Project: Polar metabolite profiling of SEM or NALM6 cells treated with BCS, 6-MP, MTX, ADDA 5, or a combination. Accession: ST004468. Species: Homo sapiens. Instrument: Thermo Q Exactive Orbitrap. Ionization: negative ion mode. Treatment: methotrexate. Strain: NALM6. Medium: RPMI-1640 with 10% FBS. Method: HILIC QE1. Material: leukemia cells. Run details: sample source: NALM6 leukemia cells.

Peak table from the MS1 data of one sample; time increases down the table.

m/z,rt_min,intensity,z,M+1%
94.114,1.91,1.6e6,-,-
179.017,1.91,1.6e6,-,-
251.096,1.91,1.5e6,-,-
290.991,1.91,1.5e6,-,-
253.218,1.91,1.4e6,-,-
94.113,1.91,1.4e6,-,-
94.753,1.91,1.4e6,-,-
193.160,1.91,1.3e6,-,-
181.992,1.91,1.2e6,-,-
213.186,1.91,1.2e6,-,-
844.572,1.91,1.1e6,-,-
168.984,1.91,1.1e6,-,-
832.986,1.91,1.1e6,-,-
105.751,1.91,1.1e6,-,-
318.998,1.91,9.8e5,-,-
393.769,1.91,9.6e5,-,-
426.987,1.91,9.5e5,-,-
182.028,1.91,9.1e5,-,-
124.994,1.91,8.9e5,-,-
236.484,1.91,8.7e5,-,-
214.000,1.91,8.1e5,-,-
241.072,1.91,8.1e5,-,-
225.010,1.91,7.8e5,-,-
138.986,1.91,7.8e5,-,-
288.016,1.91,7.8e5,-,-
370.006,1.91,6.4e5,-,-
289.024,1.91,5.9e5,-,-
281.143,1.91,5.8e5,-,-
266.152,1.91,5.5e5,-,-
243.011,1.91,5.3e5,-,-
410.013,1.91,5.0e5,-,-
334.981,1.91,4.8e5,-,-
303.016,1.91,4.8e5,-,-
441.974,1.91,4.5e5,-,-
279.975,1.93,6.0e5,-,-
152.989,1.94,6.7e6,1,18
180.013,1.94,5.2e6,-,-
408.981,1.94,4.9e6,1,20
199.170,1.94,3.5e6,-,-
224.003,1.94,3.5e6,-,-
379.027,1.94,3.0e6,-,-
792.541,1.94,3.0e6,-,-
212.003,1.94,2.9e6,-,-
123.999,1.94,2.5e6,-,-
379.040,1.94,2.1e6,-,-
185.969,1.94,2.1e6,-,-
423.021,1.94,2.1e6,-,-
168.966,1.94,2.0e6,-,-
366.982,1.94,1.9e6,-,-
482.255,1.94,1.7e6,1,32
305.019,1.94,1.6e6,-,-
209.155,1.94,1.5e6,-,-
154.003,1.94,1.4e6,-,-
195.139,1.94,1.3e6,-,-
363.978,1.94,1.3e6,-,-
135.986,1.94,1.2e6,-,-
334.002,1.94,1.1e6,-,-
457.977,1.94,1.1e6,-,-
227.166,1.94,1.1e6,-,-
122.991,1.94,1.1e6,-,-
230.994,1.94,1.1e6,-,-
107.991,1.94,1.0e6,-,-
269.213,1.94,1.0e6,-,-
316.011,1.94,9.1e5,-,-
277.976,1.94,8.3e5,-,-
227.998,1.94,8.0e5,-,-
209.085,1.94,7.6e5,-,-
470.255,1.94,7.2e5,-,-
150.015,1.94,7.2e5,-,-
395.010,1.94,7.0e5,-,-
249.186,1.94,6.9e5,-,-
423.044,1.94,6.6e5,-,-
378.960,1.94,6.3e5,-,-
229.987,1.94,6.1e5,-,-
324.091,1.94,5.9e5,-,-
91.728,1.94,5.6e5,-,-
277.145,1.94,5.0e5,-,-
483.763,1.94,4.7e5,-,-
422.760,1.94,4.6e5,-,-
110.025,1.94,4.5e5,-,-
393.023,1.96,2.7e6,1,23
236.106,1.96,6.2e5,-,-
349.978,1.97,2.5e6,-,-
193.008,1.97,2.3e6,-,-
798.250,1.97,2.3e6,1,46
185.155,1.97,2.2e6,-,-
239.129,1.97,2.0e6,-,-
135.030,1.97,1.9e6,-,-
458.970,1.97,1.9e6,-,-
332.975,1.97,1.4e6,-,-
763.563,1.97,1.4e6,1,46
271.228,1.97,1.2e6,-,-
503.974,1.97,1.2e6,-,-
868.573,1.97,9.3e5,-,-
241.181,1.97,9.1e5,-,-
321.002,1.97,8.8e5,-,-
354.102,1.97,8.4e5,-,-
410.997,1.97,7.7e5,-,-
241.145,1.97,7.1e5,-,-
187.134,1.97,7.0e5,-,-
528.274,1.97,6.9e5,1,46
243.197,1.97,6.3e5,-,-
255.197,1.97,6.1e5,-,-
235.171,1.97,5.6e5,-,-
285.208,1.97,4.8e5,-,-
274.003,1.98,4.4e6,1,11
257.982,1.98,4.2e6,1,13
456.975,1.98,3.6e6,-,-
249.150,1.98,1.0e6,-,-
325.167,1.98,6.6e5,-,-
682.013,1.98,5.0e5,-,-
239.060,1.99,2.6e6,-,-
269.140,1.99,2.4e6,1,23
255.114,1.99,2.2e6,1,17
350.985,1.99,1.6e6,-,-
793.545,1.99,1.4e6,-,-
498.290,1.99,1.3e6,1,31
213.150,1.99,1.1e6,-,-
253.145,1.99,9.6e5,-,-
270.208,1.99,9.1e5,-,-
295.155,1.99,8.0e5,-,-
251.483,1.99,7.4e5,-,-
262.064,1.99,6.6e5,-,-
195.070,1.99,5.9e5,-,-
254.698,1.99,5.7e5,-,-
210.023,1.99,5.6e5,-,-
480.311,1.99,5.2e5,-,-
283.192,1.99,5.0e5,-,-
201.150,1.99,4.5e5,-,-
396.961,1.99,4.4e5,-,-
402.021,1.99,4.4e5,-,-
454.986,1.99,4.3e5,-,-
770.056,2.02,5.8e6,1,44
258.008,2.02,3.3e6,1,10
818.557,2.02,1.7e6,-,-
210.041,2.02,1.5e6,-,-
223.029,2.02,1.5e6,-,-
286.066,2.02,1.4e6,-,-
201.113,2.02,1.1e6,-,-
748.529,2.02,8.4e5,-,-
427.072,2.02,6.6e5,-,-
481.998,2.02,6.4e5,-,-
750.546,2.02,6.1e5,-,-
166.054,2.02,5.6e5,-,-
219.176,2.02,5.3e5,-,-
229.145,2.02,5.1e5,-,-
302.043,2.02,5.1e5,-,-
96.978,2.02,5.0e5,-,-
233.155,2.02,4.8e5,-,-
834.530,2.02,4.5e5,-,-
500.279,2.04,1.0e6,-,-
256.192,2.04,4.3e5,-,-
332.072,2.04,6.5e6,1,15
289.102,2.04,4.4e6,1,14
334.033,2.04,3.0e6,1,15
221.082,2.04,2.7e6,-,-
124.023,2.04,2.7e6,-,-
140.018,2.04,2.4e6,-,-
229.959,2.04,2.1e6,-,-
173.118,2.04,1.7e6,-,-
269.105,2.04,1.6e6,1,7
205.160,2.04,1.6e6,-,-
177.092,2.04,1.6e6,-,-
584.358,2.04,1.5e6,1,35
297.100,2.04,1.5e6,-,-
556.327,2.04,1.5e6,-,-
582.342,2.04,1.4e6,1,24
842.557,2.04,1.4e6,1,56
439.057,2.04,1.4e6,1,18
199.134,2.04,1.3e6,-,-
330.056,2.04,1.2e6,-,-
329.126,2.04,1.1e6,-,-
211.134,2.04,1.1e6,-,-
448.308,2.04,9.8e5,1,42
318.968,2.04,8.1e5,-,-
215.165,2.04,7.5e5,-,-
794.554,2.04,7.4e5,-,-
322.074,2.04,7.4e5,-,-
368.033,2.04,7.1e5,-,-
721.305,2.04,6.8e5,-,-
639.900,2.04,6.1e5,-,-
361.034,2.04,6.0e5,-,-
376.974,2.04,5.8e5,-,-
510.109,2.04,5.7e5,-,-
274.030,2.04,5.6e5,-,-
311.115,2.04,5.5e5,-,-
524.280,2.04,5.2e5,-,-
258.035,2.04,5.1e5,-,-
391.286,2.04,4.9e5,-,-
317.060,2.04,4.9e5,-,-
273.135,2.04,4.8e5,-,-
362.958,2.04,4.6e5,-,-
145.014,2.04,4.5e5,-,-
178.992,2.04,4.5e5,-,-
515.992,2.04,4.4e5,-,-
249.088,2.06,2.1e6,1,20
249.032,2.06,4.9e5,-,-
123.015,2.07,5.1e6,-,-
212.012,2.07,4.6e6,1,11
277.083,2.07,3.3e6,1,16
211.098,2.07,1.7e6,-,-
185.118,2.07,1.3e6,-,-
76.970,2.07,1.2e6,-,-
413.065,2.07,1.0e6,-,-
359.172,2.07,8.9e5,-,-
401.111,2.07,8.8e5,-,-
122.007,2.07,8.3e5,-,-
95.980,2.07,8.1e5,-,-
226.182,2.07,7.9e5,-,-
225.150,2.07,7.3e5,-,-
604.327,2.07,6.7e5,1,14
366.064,2.07,6.7e5,1,16
137.007,2.07,6.2e5,-,-
121.030,2.07,5.7e5,-,-
267.089,2.07,5.7e5,-,-
167.108,2.07,5.6e5,-,-
181.054,2.07,5.5e5,-,-
346.033,2.07,5.0e5,-,-
435.252,2.07,4.7e5,-,-
501.283,2.07,4.5e5,-,-
448.083,2.09,3.5e6,1,24
360.030,2.09,3.0e6,-,-
693.110,2.09,2.3e6,1,38
304.067,2.09,9.9e5,-,-
389.128,2.09,7.4e5,-,-
151.010,2.10,7.0e6,1,8
150.002,2.10,4.3e6,-,-
212.075,2.10,3.5e6,1,13
457.054,2.10,3.4e6,1,24
288.045,2.10,2.8e6,1,17
120.999,2.10,2.1e6,-,-
165.031,2.10,1.8e6,-,-
299.115,2.10,1.2e6,-,-
136.023,2.10,1.0e6,-,-
81.046,2.10,9.7e5,-,-
254.040,2.10,8.2e5,-,-
304.023,2.10,8.0e5,-,-
228.078,2.10,7.3e5,-,-
433.029,2.10,7.2e5,1,31
346.029,2.10,6.0e5,-,-
285.127,2.10,5.9e5,-,-
164.018,2.10,5.7e5,-,-
141.092,2.10,5.6e5,-,-
271.055,2.10,5.5e5,-,-
258.171,2.10,5.0e5,-,-
189.067,2.10,4.9e5,-,-
408.034,2.10,4.7e5,-,-
254.052,2.12,6.1e6,1,7
348.047,2.12,3.6e6,1,18
332.035,2.12,5.6e5,-,-
282.021,2.12,5.0e5,-,-
255.089,2.12,4.9e5,-,-
284.050,2.12,5.4e6,1,11
254.023,2.12,4.4e6,1,11
362.046,2.12,3.7e6,1,20
409.047,2.12,3.5e6,1,17
318.056,2.12,2.6e6,1,17
152.018,2.12,2.4e6,-,-
255.061,2.12,2.1e6,1,16
429.088,2.12,1.9e6,1,24
534.084,2.12,1.8e6,1,22
300.045,2.12,1.5e6,-,-
167.038,2.12,1.4e6,-,-
314.061,2.12,1.4e6,-,-
582.095,2.12,1.3e6,1,33
224.039,2.12,1.2e6,-,-
219.078,2.12,9.0e5,-,-
240.078,2.12,7.9e5,-,-
557.045,2.12,6.5e5,-,-
390.041,2.12,5.9e5,-,-
401.057,2.12,5.8e5,-,-
425.042,2.12,5.8e5,-,-
100.986,2.12,5.7e5,-,-
327.056,2.12,5.3e5,-,-
295.987,2.12,4.9e5,-,-
338.022,2.12,4.8e5,-,-
346.069,2.12,4.3e5,-,-
398.231,2.12,4.3e5,-,-
260.050,2.14,3.1e6,1,11
381.982,2.14,2.7e6,-,-
366.023,2.14,2.7e6,1,11
479.092,2.14,2.4e6,1,25
304.040,2.14,2.2e6,1,16
438.992,2.14,1.9e6,1,22
527.035,2.14,1.8e6,1,24
393.982,2.14,1.7e6,1,22
392.056,2.14,1.4e6,1,19
433.099,2.14,1.2e6,1,29
443.039,2.14,9.1e5,-,-
670.094,2.14,6.9e5,-,-
197.996,2.15,5.5e6,-,-
171.103,2.15,4.7e6,-,-
239.546,2.15,2.4e6,-,-
177.067,2.15,2.1e6,-,-
199.994,2.15,1.6e6,-,-
175.025,2.15,1.4e6,-,-
149.010,2.15,1.3e6,-,-
166.040,2.15,9.1e5,-,-
159.103,2.15,8.4e5,-,-
167.005,2.15,7.7e5,-,-
153.092,2.15,6.4e5,-,-
328.040,2.15,6.1e5,-,-
271.120,2.15,5.4e5,-,-
268.029,2.15,5.3e5,-,-
289.933,2.15,5.0e5,-,-
180.030,2.15,4.5e5,-,-
164.059,2.18,7.1e6,-,-
458.068,2.18,6.1e6,1,21
232.073,2.18,3.9e6,-,-
279.045,2.18,3.6e6,1,11
348.067,2.18,3.3e6,1,16
400.062,2.18,3.1e6,1,15
430.072,2.18,2.7e6,-,-
163.077,2.18,2.6e6,-,-
267.063,2.18,2.2e6,-,-
547.955,2.18,2.0e6,1,6
295.899,2.18,1.9e6,-,-
110.991,2.18,1.9e6,-,-
428.057,2.18,1.9e6,1,23
584.111,2.18,1.8e6,1,20
386.082,2.18,1.7e6,-,-
526.167,2.18,1.7e6,1,24
88.988,2.18,1.5e6,-,-
428.003,2.18,1.5e6,-,-
157.087,2.18,1.5e6,-,-
414.078,2.18,1.5e6,-,-
246.089,2.18,1.4e6,-,-
183.103,2.18,1.3e6,-,-
170.986,2.18,1.3e6,-,-
550.079,2.18,1.3e6,1,33
520.068,2.18,1.2e6,1,18
504.073,2.18,1.2e6,1,21
338.100,2.18,1.2e6,-,-
256.156,2.18,1.1e6,-,-
207.078,2.18,1.0e6,-,-
321.073,2.18,9.7e5,-,-
348.001,2.18,9.3e5,-,-
231.975,2.18,9.1e5,-,-
149.072,2.18,8.6e5,-,-
296.024,2.18,8.4e5,-,-
522.084,2.18,8.1e5,-,-
312.055,2.18,7.6e5,-,-
241.085,2.18,7.5e5,-,-
217.043,2.18,7.5e5,-,-
287.051,2.18,7.2e5,-,-
237.125,2.18,7.1e5,-,-
543.030,2.18,6.8e5,-,-
271.980,2.18,6.7e5,-,-
614.121,2.18,6.7e5,-,-
445.084,2.18,6.5e5,-,-
344.035,2.18,6.0e5,-,-
412.974,2.18,5.9e5,-,-
241.109,2.18,5.8e5,-,-
165.997,2.18,5.7e5,-,-
331.142,2.18,5.6e5,-,-
403.127,2.18,5.4e5,-,-
297.896,2.18,5.3e5,-,-
241.019,2.18,5.2e5,-,-
315.111,2.18,4.7e5,-,-
256.073,2.18,4.7e5,-,-
309.073,2.18,4.6e5,-,-
408.049,2.18,4.6e5,-,-
321.019,2.18,4.6e5,-,-
561.970,2.18,4.5e5,-,-
396.034,2.20,7.0e6,-,-
471.992,2.20,1.8e6,-,-
382.005,2.20,1.1e6,-,-
505.122,2.20,8.3e5,-,-
382.995,2.20,6.9e5,-,-
290.061,2.20,4.9e5,-,-
115.077,2.20,7.2e6,-,-
253.047,2.20,2.2e6,-,-
267.099,2.20,1.2e6,1,13
253.047,2.26,5.2e6,-,-
167.046,2.26,4.8e6,-,-
106.017,2.26,4.4e6,-,-
134.049,2.26,3.8e6,-,-
199.976,2.26,3.6e6,-,-
497.094,2.26,3.5e6,1,20
112.041,2.26,3.4e6,-,-
123.020,2.26,3.3e6,-,-
491.107,2.26,2.9e6,1,23
95.025,2.26,2.7e6,-,-
279.993,2.26,2.7e6,1,12
255.234,2.26,2.6e6,-,-
129.056,2.26,2.5e6,-,-
259.034,2.26,2.3e6,-,-
86.025,2.26,1.3e6,-,-
229.024,2.26,1.3e6,-,-
242.177,2.26,1.0e6,-,-
82.030,2.26,1.0e6,-,-
339.084,2.26,1.0e6,-,-
517.977,2.26,9.7e5,-,-
552.095,2.26,9.5e5,-,-
373.992,2.26,8.1e5,1,25
183.041,2.26,7.9e5,-,-
247.073,2.26,6.0e5,-,-
385.035,2.26,5.7e5,-,-
507.101,2.26,5.6e5,-,-
108.021,2.26,5.4e5,-,-
